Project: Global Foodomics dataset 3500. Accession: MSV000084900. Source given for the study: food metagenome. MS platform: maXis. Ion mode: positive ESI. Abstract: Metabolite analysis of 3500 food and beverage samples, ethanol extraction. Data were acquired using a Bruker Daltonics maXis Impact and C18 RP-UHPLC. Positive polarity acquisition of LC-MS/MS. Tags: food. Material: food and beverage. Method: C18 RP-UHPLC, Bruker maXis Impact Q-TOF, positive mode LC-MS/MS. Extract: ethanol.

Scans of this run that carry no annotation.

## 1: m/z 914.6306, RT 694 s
#m/z  height
309.281  22.0
310.286  8.7
912.306  8.3
914.627  100.0

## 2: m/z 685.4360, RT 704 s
#m/z  height
685.352  3.1
685.436  100.0

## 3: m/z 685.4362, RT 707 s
#m/z  height
685.436  100.0

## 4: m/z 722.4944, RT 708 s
#m/z  height
495.266  8.3
496.269  2.5
551.330  10.7
552.332  3.4
607.391  7.9
608.389  3.8
663.451  6.6
664.461  2.6
685.436  100.0
686.440  26.3

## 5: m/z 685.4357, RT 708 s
#m/z  height
685.436  100.0

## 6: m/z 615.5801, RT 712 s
#m/z  height
613.423  1.3
615.580  100.0

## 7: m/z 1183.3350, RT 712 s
#m/z  height
263.233  1.8
307.264  2.3
309.280  18.3
310.282  4.9
1179.319  2.2
1179.823  1.7
1180.346  1.9
1180.846  2.7
1181.349  1.9
1183.334  100.0

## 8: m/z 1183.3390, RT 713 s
#m/z  height
247.238  1.3
307.266  4.6
309.278  23.3
310.281  4.6
1179.319  2.1
1179.827  2.8
1180.332  1.8
1180.841  2.4
1181.359  3.2
1183.333  100.0

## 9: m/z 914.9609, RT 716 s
#m/z  height
265.250  6.2
309.280  21.8
911.625  12.7
914.962  100.0

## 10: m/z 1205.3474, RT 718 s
#m/z  height
307.268  3.0
309.281  13.5
310.283  4.0
1202.376  2.1
1202.835  1.6
1202.880  1.8
1203.340  1.6
1203.820  1.5
1205.350  100.0

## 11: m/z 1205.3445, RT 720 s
#m/z  height
307.265  3.7
308.269  1.9
309.280  17.1
310.284  3.3
311.289  1.8
905.955  1.5
1202.362  2.6
1202.876  3.5
1203.365  2.4
1205.348  100.0

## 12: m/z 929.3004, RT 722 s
#m/z  height
309.280  10.0
310.284  3.0
927.648  3.1
929.303  100.0

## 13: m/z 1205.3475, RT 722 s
#m/z  height
307.264  4.0
308.269  1.0
309.279  11.9
310.285  4.3
1202.371  1.1
1202.859  2.4
1203.373  3.4
1205.348  100.0

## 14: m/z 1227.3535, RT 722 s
#m/z  height
265.252  2.6
307.266  3.9
309.281  14.8
310.283  4.2
929.289  1.7
929.631  3.2
1224.381  1.6
1224.863  2.3
1225.402  1.6
1227.362  100.0

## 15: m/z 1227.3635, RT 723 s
#m/z  height
265.253  2.9
307.263  2.6
309.280  17.7
310.281  4.3
928.958  1.7
929.304  3.1
929.639  2.0
1224.390  2.4
1224.880  2.4
1227.359  100.0

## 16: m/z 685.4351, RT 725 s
#m/z  height
615.440  4.0
615.496  36.7
616.502  8.2
685.436  100.0

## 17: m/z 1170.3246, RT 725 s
#m/z  height
307.266  4.4
309.278  16.9
310.275  5.8
1170.327  100.0

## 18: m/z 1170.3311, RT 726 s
#m/z  height
265.258  3.2
283.261  5.1
307.264  4.4
309.279  15.6
1168.363  3.9
1170.327  100.0

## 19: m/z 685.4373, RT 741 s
#m/z  height
685.435  100.0

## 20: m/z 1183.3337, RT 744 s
#m/z  height
265.256  1.7
307.261  2.4
309.279  13.3
310.283  4.1
1179.339  0.9
1179.823  1.7
1180.342  2.0
1180.853  1.7
1181.369  2.3
1183.334  100.0

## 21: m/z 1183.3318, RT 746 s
#m/z  height
265.252  1.3
307.265  3.1
309.279  12.0
310.280  2.5
1179.338  1.6
1179.826  1.8
1180.339  2.2
1180.850  3.4
1181.352  2.3
1183.335  100.0

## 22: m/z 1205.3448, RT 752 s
#m/z  height
247.241  1.0
265.254  1.2
307.265  2.6
309.280  13.0
310.278  2.4
914.619  1.2
1202.360  1.9
1202.874  2.4
1203.375  1.0
1205.346  100.0

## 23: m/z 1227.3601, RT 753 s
#m/z  height
307.259  2.4
309.279  13.9
310.283  5.7
928.953  2.2
1224.883  2.2
1225.391  2.9
1227.359  100.0

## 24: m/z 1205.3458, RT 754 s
#m/z  height
265.251  1.1
307.263  2.6
309.279  12.1
310.282  3.9
1202.346  1.5
1202.856  3.2
1203.362  2.9
1205.344  100.0

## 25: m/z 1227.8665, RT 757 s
#m/z  height
307.262  3.0
309.281  23.2
310.282  7.9
929.323  4.1
929.634  4.1
1227.859  100.0

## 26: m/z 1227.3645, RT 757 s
#m/z  height
307.263  6.0
309.281  17.3
928.977  2.1
929.314  2.2
1224.377  3.1
1224.878  2.2
1225.359  2.3
1227.362  100.0

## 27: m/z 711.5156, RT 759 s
#m/z  height
90.976  5.5
327.231  5.5
643.529  100.0
644.529  44.3
645.534  12.4

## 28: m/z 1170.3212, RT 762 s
#m/z  height
283.265  3.6
307.268  4.8
309.280  10.8
1170.328  100.0

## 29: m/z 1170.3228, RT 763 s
#m/z  height
309.278  9.4
1168.347  4.9
1170.329  100.0

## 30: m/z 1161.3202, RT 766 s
#m/z  height
307.263  4.6
309.281  13.6
1156.807  6.0
1157.316  27.0
1157.818  41.7
1158.318  26.2
1158.823  11.9
1159.339  4.8
1161.323  100.0
